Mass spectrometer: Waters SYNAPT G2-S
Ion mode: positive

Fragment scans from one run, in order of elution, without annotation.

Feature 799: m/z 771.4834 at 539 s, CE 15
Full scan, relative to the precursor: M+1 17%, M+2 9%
771.4877 100
443.1699 24
229.8553 14
495.4391 14
492.0889 13
734.3253 13
123.9619 12
392.0314 11
704.1478 11
362.9270 10
598.7552 10
441.9515 9
309.9779 9
479.1656 9
224.0247 8
342.9276 8
348.0022 8
749.1572 8
558.7805 8
430.8191 7
462.7466 7
313.7633 7

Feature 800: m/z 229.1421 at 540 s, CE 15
229.1406 100
215.1364 49
158.0955 43
148.0832 37
100.0747 35
131.0763 32
162.0865 29
106.0642 28
131.0700 27
148.0896 23
159.0956 20
217.1434 20
200.1142 19

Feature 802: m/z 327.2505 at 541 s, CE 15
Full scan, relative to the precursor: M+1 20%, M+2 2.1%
327.2524 100
234.0752 48
276.6990 46
284.2786 41
157.9757 39
163.8127 36
123.0621 32
196.8440 30
200.9453 26
161.1179 24
275.1902 23
165.1800 22
188.1763 22
205.0909 22
324.0648 22
203.8118 21
224.1292 21
129.1678 20
187.1136 20
213.0322 20
290.7349 19
323.9655 19

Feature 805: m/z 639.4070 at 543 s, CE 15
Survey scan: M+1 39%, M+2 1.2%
639.4004 100
184.8931 39
331.2264 37
226.1741 35
222.9098 32
242.9270 25
617.0856 24
445.1262 23
312.2939 22
226.9506 20
302.8515 20
385.8147 19
479.4744 19
331.2213 18
536.7956 18
363.2544 17
268.0760 16
344.8414 16
459.1368 16
465.8454 16
346.7884 16
406.0471 16

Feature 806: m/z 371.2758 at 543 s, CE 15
331.2306 100
124.0870 72
150.0688 60
186.0143 52
259.0534 43
266.8694 41
270.1938 40
268.2705 32
298.0932 31
120.0017 29
298.9647 26
173.0973 23
216.8387 23
249.1087 23

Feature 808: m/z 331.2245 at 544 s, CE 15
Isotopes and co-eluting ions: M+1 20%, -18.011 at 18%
331.2265 100
169.0855 38
286.8588 35
315.0551 34
326.8438 33
175.1521 32
311.9357 32
286.3022 30
206.9094 29
311.2945 29
166.1540 28
104.1061 27
124.8844 27
184.8931 26
249.9233 26
211.9255 26
256.9529 26
132.1276 25
227.2650 25
295.6959 25
298.7001 25
120.9133 24

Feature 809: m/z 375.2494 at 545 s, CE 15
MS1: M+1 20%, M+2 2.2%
375.2529 100
175.0356 52
359.2647 44
296.8748 42
144.9062 38
332.1994 34
191.1890 31
237.0584 31
337.2149 31
290.0124 30
202.0497 29
254.8290 29
290.0906 29
358.1310 29
244.8957 28
344.3827 28
135.0787 27
249.1031 25
110.0717 24
265.8863 23
305.1614 23
221.1683 22

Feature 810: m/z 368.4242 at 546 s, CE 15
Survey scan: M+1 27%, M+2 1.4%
368.4237 100
127.1119 9
235.8741 8
282.8773 6
122.0632 4
283.1860 4
222.9119 4
238.7494 4
290.1092 4
331.2241 4
209.9220 4
331.2154 4
262.1824 4
193.9505 4
347.1993 4
283.2670 3
312.0825 3
189.0486 3
279.1183 3
157.1940 3
165.0148 3
300.2776 3

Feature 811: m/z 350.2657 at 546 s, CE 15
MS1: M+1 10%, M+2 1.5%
282.0710 100
291.1934 66
307.7808 55
176.8284 49
124.9368 45
282.0911 45
318.1151 45
169.1025 45
144.1727 43
311.1981 38
127.0551 33
170.9932 32
176.1073 32
304.2528 30
207.9998 28
226.1112 28

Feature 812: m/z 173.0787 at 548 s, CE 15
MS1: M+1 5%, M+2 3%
132.0803 100
130.0672 73
132.0528 67
134.0821 67
159.0840 67
133.0617 58
118.0655 55
117.0536 49
134.0737 38

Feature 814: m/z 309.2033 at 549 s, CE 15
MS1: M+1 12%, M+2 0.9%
174.0599 100
116.0462 79
162.9458 78
242.9991 75
183.0385 71
264.2960 69
228.9649 68
226.8619 66
174.9211 64
184.8873 61
191.8866 58
234.9465 56
304.1756 56
236.1470 54
116.8622 53
203.2198 53
129.0023 51
280.0589 51
114.9796 49
194.1687 49
194.2449 49
228.1953 49

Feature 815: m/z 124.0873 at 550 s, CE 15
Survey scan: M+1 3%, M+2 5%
124.0881 100
122.5844 61

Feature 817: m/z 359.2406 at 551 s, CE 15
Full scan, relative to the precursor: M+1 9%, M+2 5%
359.2390 100
184.8897 5
317.1998 5
186.9135 5
255.1309 5
356.8756 5
172.1062 4
224.0399 4
251.7946 4
149.0196 4
268.2961 3
301.1734 3
255.1518 3

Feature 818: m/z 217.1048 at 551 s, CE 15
163.1339 100
217.1054 93
133.0896 68
128.0599 52
203.0794 51
135.0922 49
159.0917 37
130.9030 35
106.0676 25

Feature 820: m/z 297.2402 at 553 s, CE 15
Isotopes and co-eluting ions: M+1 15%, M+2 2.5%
297.2383 100
118.8385 47
273.2637 42
284.0731 32
229.8099 29
124.8794 27
134.1290 27
200.9050 27
254.7128 26
114.1287 25
219.2512 25
258.8764 25
104.1392 23
200.1962 23
137.1669 22
148.0520 22
275.1806 22
137.0570 21
205.0288 21
220.9031 21
123.8460 21
124.8979 20

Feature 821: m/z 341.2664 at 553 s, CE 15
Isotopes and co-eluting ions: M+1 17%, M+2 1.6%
341.2679 100
324.4024 6
286.1338 5
184.8897 4
241.8031 4
166.0457 4
297.1400 4
142.0925 4
301.0811 4
173.0790 3
119.0798 3
285.0833 3
239.0844 3
287.0906 3
200.9359 2
214.7732 2
114.1314 2
132.8854 2
213.0826 2
293.9922 2

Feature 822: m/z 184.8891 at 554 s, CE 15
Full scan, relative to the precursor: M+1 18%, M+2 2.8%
129.0658 100
154.0654 48
175.1304 39
157.9702 35
123.0774 30
175.0007 30

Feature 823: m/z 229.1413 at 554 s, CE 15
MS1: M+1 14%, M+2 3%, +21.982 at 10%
202.1592 100
185.0960 88
135.0977 70
147.1044 60
149.1063 60
148.0865 53
107.0678 40
205.7624 40
130.0648 37
172.0856 33

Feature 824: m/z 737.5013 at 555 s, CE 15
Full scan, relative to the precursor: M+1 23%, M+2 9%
737.5015 100
461.4260 92
444.7748 56
450.6688 54
675.1580 54
675.6697 52
484.7881 50
442.8342 43
719.5255 43
140.0670 41
605.8679 41
245.0630 40
266.7568 39
467.7487 39
664.8305 39
658.1540 34
674.7685 33
584.2100 30
637.2564 30
667.9511 30
216.9245 29
333.2374 29

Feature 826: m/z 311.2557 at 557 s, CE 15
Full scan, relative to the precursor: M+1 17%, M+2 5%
311.2551 100
270.1095 17
214.1617 14
197.0943 12
245.1075 12
284.1450 11
284.2351 11
184.8872 11
225.1627 11

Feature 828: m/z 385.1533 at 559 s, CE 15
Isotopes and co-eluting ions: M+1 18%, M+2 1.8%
373.8512 100
380.7840 62
238.1364 60
327.9865 56

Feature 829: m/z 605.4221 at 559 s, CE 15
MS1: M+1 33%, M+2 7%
605.4251 100
184.8873 78
128.9528 31
421.7142 30
200.9568 27
297.2396 27
320.8653 27
290.8914 25
451.6601 23
472.9362 23
420.2530 22
422.9787 22
320.8338 21
342.9951 21
335.1258 19
418.7681 19
228.9419 19
365.0735 19
447.2700 19
149.1347 17
307.2287 17
298.8748 16

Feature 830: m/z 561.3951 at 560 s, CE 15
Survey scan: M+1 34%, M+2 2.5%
561.3925 100
282.2847 70
477.8221 61
281.2932 60
561.4027 48
364.7604 38
282.2787 37
298.7496 36
344.1371 31
545.4024 31
283.2889 30
417.0022 28
144.9342 27
184.8892 27
361.7979 27
281.9420 26
287.1980 26
233.9921 24
344.8467 24
526.2466 24
161.0223 23
437.2135 23

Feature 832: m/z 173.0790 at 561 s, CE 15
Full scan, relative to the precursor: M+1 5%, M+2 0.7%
155.0735 100
116.9662 94
122.9240 94
144.0062 75
171.0731 73
106.8847 65
113.9951 59
127.0527 59
131.0275 53
154.1875 51
103.0536 49
122.0811 47
137.8667 47
162.0301 45
135.1014 43
150.1033 42
114.9980 41
119.1115 41
129.9968 41
134.9999 41
131.0851 40
114.0124 39

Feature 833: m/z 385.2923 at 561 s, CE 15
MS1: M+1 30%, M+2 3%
385.2895 100
184.8882 43
269.2438 40
330.2106 26
330.1046 23
369.0740 20
274.0878 19
252.3006 18
326.1249 18
244.8854 17
234.0763 16
185.8903 16
221.0579 16
201.8624 15
286.1397 15
341.7666 15
299.7164 14
355.9453 14
353.7746 13
273.0321 13
197.1348 12
200.8601 11

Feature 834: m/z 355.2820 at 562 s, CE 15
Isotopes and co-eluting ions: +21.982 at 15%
355.2783 100
119.0591 35
288.0696 30
209.7551 28
221.1510 26
208.0007 25
184.8902 24
320.8693 24
242.0104 20
191.9604 16
182.1545 16
140.0229 13
158.0996 13
264.1544 12
327.1708 12
216.8376 11
223.1474 11
233.8568 11
263.9021 11
296.1396 11
106.0676 10
260.0221 10

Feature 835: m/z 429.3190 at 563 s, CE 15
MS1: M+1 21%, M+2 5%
429.3189 100
184.8897 19
158.9648 13
158.0307 10
311.2917 10
240.2469 10
284.2672 9
210.1138 9
183.1144 8
296.7317 8
218.1622 6
201.0431 5
213.7749 5
327.3344 5
368.2212 5
374.8302 5
158.9598 5
299.1878 5
311.2990 5
283.9829 5
364.8942 5
160.9682 4

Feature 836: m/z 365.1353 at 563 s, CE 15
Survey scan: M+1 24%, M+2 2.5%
365.1319 100
365.1390 64
184.8844 51
222.9082 42
233.1121 40
128.9510 33
267.2024 25
199.0940 23
184.8937 21
324.3472 20
185.9227 17
350.3088 16
300.8970 15
325.2749 15

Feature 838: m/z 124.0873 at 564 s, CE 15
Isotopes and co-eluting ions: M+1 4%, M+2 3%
121.0854 100
101.9895 60
102.9252 45
110.1312 42
112.9350 26
119.8444 25
124.0893 23

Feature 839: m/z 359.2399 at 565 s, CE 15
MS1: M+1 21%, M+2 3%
359.2397 100
280.9150 7
205.9866 5
136.0538 4
276.2048 4
186.2204 4
245.2734 4
183.8893 4
254.7365 4
350.3865 4
340.9769 3
202.8583 3
276.7501 3
342.8121 3
342.9043 3
204.1897 3
162.8185 3
185.0741 3
267.0878 3
283.2014 3
303.1560 3
210.9389 3

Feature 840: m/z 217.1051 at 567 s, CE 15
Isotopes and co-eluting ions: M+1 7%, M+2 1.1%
217.1023 100
143.0769 76
150.0691 59
148.0888 41
107.0638 35
111.0813 26
174.1157 25
136.0480 24
162.1021 24
149.0823 23
109.9436 22
175.0598 21
160.0886 19
186.0576 19
201.1046 19
203.0898 19

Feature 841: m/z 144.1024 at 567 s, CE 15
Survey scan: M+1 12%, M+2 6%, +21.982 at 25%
144.1036 100
112.9803 25

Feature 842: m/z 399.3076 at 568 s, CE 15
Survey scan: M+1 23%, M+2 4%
399.3093 100
175.0352 8
154.9701 8
263.1824 5
151.0596 5
254.1404 4
371.0193 3
160.0692 3
261.0677 3
353.0589 3
331.7397 3
229.0764 2
326.2419 2
120.0077 2
349.2572 2

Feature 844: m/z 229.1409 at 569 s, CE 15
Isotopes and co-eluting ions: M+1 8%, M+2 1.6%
145.1098 100
187.8081 91
208.9465 75
229.1396 68
163.0540 66
165.0806 66
131.0637 64
189.1132 64
165.1613 62
148.0860 61
188.8468 59
159.1664 57
114.9235 55
199.1987 55
174.1256 54
195.2404 50
227.1167 50
225.0821 48
131.1701 48
187.7841 46
118.8362 46
110.0422 46

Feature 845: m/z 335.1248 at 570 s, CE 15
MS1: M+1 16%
180.8972 100
277.0100 90
177.0801 55
236.0332 38
199.0967 33
200.0647 33
315.6817 33
326.0815 32
120.0760 29
136.1095 28
332.6683 24
206.8168 23
214.1155 21
202.8615 19

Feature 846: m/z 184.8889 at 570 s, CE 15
180.8119 100
146.1148 59
147.0929 56
109.0531 47
131.0579 47

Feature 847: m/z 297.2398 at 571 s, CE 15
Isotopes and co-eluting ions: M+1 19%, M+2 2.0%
117.0703 100
184.8864 95
271.1899 75
194.1857 65
297.2417 62
294.3372 58
280.1667 48
160.9041 45
191.0023 40
150.0795 37

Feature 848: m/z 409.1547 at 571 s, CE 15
391.2794 100
217.0823 97
228.0267 97
371.0233 77
219.0424 70
307.1675 70
327.1560 67
185.8872 66
382.2034 57
216.8350 50
273.1797 50
337.4191 50
273.1027 47
376.9765 47

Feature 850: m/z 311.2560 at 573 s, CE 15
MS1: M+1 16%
311.2585 100
287.7258 10
110.0949 9
275.1922 8
217.0307 7
116.9682 6
265.0234 6
132.0677 6
244.9468 6
230.8961 6
261.8068 6
140.0137 6
256.8338 6
262.7445 6
145.1169 5
195.9555 5
111.8651 5
261.8244 5
273.1017 5
294.9763 5
168.0215 5
184.8889 5

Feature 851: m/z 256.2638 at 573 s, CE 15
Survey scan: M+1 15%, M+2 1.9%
256.2641 100
248.2708 26
172.1042 25
247.0994 25
240.0666 18
252.8713 17
143.0600 17
213.1140 17
198.0744 16
228.1386 15
185.0746 13
253.1625 13
156.1400 12
238.1668 12
142.0567 11

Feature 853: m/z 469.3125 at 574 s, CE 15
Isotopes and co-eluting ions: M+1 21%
469.3072 100
414.2108 88
159.1168 36
267.0596 34
295.1172 32
359.1844 31
333.1035 29
416.8113 29
327.0807 28
288.1474 24
409.9450 24
251.0206 22
224.0273 20
349.1286 20
233.1093 19
429.2369 19
278.2232 18
429.1962 17
105.0060 15
343.2176 15
348.0212 15
453.2607 15

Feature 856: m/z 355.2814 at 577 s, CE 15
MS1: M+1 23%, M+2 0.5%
355.2820 100
181.0970 4
162.9093 4
290.2842 3
351.0518 3
194.8186 3
313.7728 3
186.1062 3
257.9171 3
204.8547 3
277.7214 3
301.2768 2
282.2196 2
311.2213 2
333.0645 2
204.1301 2
326.2675 2
196.0168 2
348.8019 2
269.3036 2
324.6779 2
330.0122 2

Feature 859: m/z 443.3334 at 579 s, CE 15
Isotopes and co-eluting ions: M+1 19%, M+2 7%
184.8901 100
379.1586 70
443.3306 68
106.9507 66
337.2015 55
331.1208 49
300.1202 44
240.9169 38
222.9035 36
242.9262 36
384.6589 36
373.8755 30
174.0158 28
397.3853 28
403.0826 28
388.1332 27

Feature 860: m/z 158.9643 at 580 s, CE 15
157.0869 100

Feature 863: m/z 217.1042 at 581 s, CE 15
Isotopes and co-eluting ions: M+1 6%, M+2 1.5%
143.0704 100
134.0731 70
217.1082 59
177.0464 58
204.0830 51
149.1095 49
160.1138 46
161.1051 41
107.0574 39
145.0851 39
204.0776 39
130.0681 37
131.0665 37
173.0675 37
134.0768 19

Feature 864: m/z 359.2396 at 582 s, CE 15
359.2406 100
301.6907 8
184.8931 6
224.0358 6
226.9533 4
313.1954 4
313.8217 3
229.1206 3
326.8315 2
166.0874 2
188.0922 2
224.0268 2
316.2274 2
200.9747 2

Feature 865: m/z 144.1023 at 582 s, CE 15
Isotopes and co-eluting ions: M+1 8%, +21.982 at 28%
144.1019 100
128.0602 20

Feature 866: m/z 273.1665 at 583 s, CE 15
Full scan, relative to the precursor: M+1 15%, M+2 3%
273.1661 100
214.1618 32
121.1033 29
139.0208 28
193.0372 28
105.0708 26
156.0685 25
144.0807 23
214.0435 20
192.1514 18
119.0718 17
172.0336 17
215.1031 16
206.1325 13
231.0779 13

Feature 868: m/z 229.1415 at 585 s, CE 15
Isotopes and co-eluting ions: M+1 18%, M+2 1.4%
229.1432 100
186.1026 90
134.0723 80
188.1437 70
203.1323 70
161.1052 67
212.1006 60
182.0916 52
129.0703 50
185.1221 49
121.0792 45
191.1550 40
208.0307 38
202.0681 37

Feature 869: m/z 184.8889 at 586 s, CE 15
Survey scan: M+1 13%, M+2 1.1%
172.1068 100
171.0836 83
168.0625 76
161.0693 66
130.1208 55

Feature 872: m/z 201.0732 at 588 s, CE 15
162.1094 100
146.0851 84
159.1024 61
145.0898 57
175.0339 49
135.0634 47
131.0615 39
158.0955 39
163.0988 39
147.0896 37
171.0950 37

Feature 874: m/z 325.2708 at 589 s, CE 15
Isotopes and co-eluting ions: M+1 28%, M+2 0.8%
325.2721 100
270.8108 60
265.7386 52
215.1501 49
286.9574 44
297.1869 44
194.7700 43
162.8747 42
320.8330 42
149.0709 41
257.0682 41
209.1097 40
135.9182 39
147.0345 37
136.9674 36
222.0143 36
163.9443 36
115.1391 35
308.2222 34
172.9840 33
177.9018 33
156.9090 32

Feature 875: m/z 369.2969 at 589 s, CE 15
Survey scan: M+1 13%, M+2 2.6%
369.2994 100
237.1695 12
332.2273 11
166.9805 10
312.1888 9
298.0706 7
342.2491 6
344.1228 6
352.3671 5
228.9733 5
335.0218 5
185.2018 4
271.2375 4
133.0138 4
325.2145 4
272.1119 4
212.8697 3
254.9267 3
259.9134 3
328.1666 3
352.3271 3

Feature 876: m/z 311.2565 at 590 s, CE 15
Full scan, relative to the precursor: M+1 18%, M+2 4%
124.0878 100
230.1398 82
152.0101 67
184.8921 67
171.0943 45
171.1150 43
196.1007 41
184.8845 37
148.1105 33
160.0810 33
259.0504 33
284.7200 29

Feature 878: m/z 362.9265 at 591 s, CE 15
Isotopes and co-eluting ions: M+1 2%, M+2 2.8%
324.1898 100
200.8628 97
359.6486 48

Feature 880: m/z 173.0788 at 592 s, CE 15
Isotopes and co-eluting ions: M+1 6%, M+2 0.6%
130.1453 100
140.0928 59
170.1540 57
128.9821 56
107.9660 50
161.0801 48
159.0919 46
131.0767 44
145.9871 43
120.0161 42
133.0742 41
132.0819 39
161.1716 39
144.0787 35
118.8481 33
173.0750 31
130.0686 30
136.0979 30
115.0520 28
145.0888 28
146.9731 28
166.8308 28

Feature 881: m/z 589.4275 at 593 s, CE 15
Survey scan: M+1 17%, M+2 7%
589.4247 100
252.8761 13
184.8878 12
144.0078 10
460.5154 6
432.8769 6
200.8625 5
369.8969 5
282.3013 5
184.8930 4
572.4345 4
419.3580 4
345.4214 4
539.1942 4
112.8941 4
455.8745 4
261.1812 4
388.8475 4
424.4811 4
476.9396 4
191.0079 4
488.9034 4

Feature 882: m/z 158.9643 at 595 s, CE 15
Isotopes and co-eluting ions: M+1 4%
115.0547 100
145.0771 50
129.0671 47
130.0660 45
146.0847 37
122.0852 26

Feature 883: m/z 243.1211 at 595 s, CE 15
121.0775 100
202.0995 83
159.0918 75
174.0116 60
197.1072 50
183.0401 48
189.1628 45
175.1478 43
155.0850 40
161.1050 38
163.1490 35

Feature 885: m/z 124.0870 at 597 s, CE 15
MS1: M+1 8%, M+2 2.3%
124.0892 100
107.0637 62
107.0209 50
109.8977 37
112.0272 28
112.9534 24
121.8473 24
116.9987 20

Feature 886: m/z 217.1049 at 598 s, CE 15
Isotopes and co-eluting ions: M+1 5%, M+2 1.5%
133.0777 100
160.0986 100
217.1077 82
136.0226 76
175.0357 74
179.0623 69
143.0704 62
187.0997 57
161.0718 54
124.0843 50
192.1434 48
115.0548 38
138.1055 36
213.9635 36
217.1017 23

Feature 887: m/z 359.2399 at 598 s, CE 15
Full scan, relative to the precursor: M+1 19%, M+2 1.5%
359.2407 100
280.1928 5
240.2745 5
248.1105 3
268.2974 3
312.7120 3
227.0213 3
226.1626 3
313.0971 3
169.0869 2
269.3017 2
340.3430 2
109.0607 2

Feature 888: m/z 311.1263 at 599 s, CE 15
197.0022 100
174.1272 86
122.0840 76
184.8871 72
247.0925 72
255.1482 68
200.0910 68
174.0665 68
104.8521 66
142.1208 66
119.0626 62
186.8866 62
141.0749 55
252.1114 55
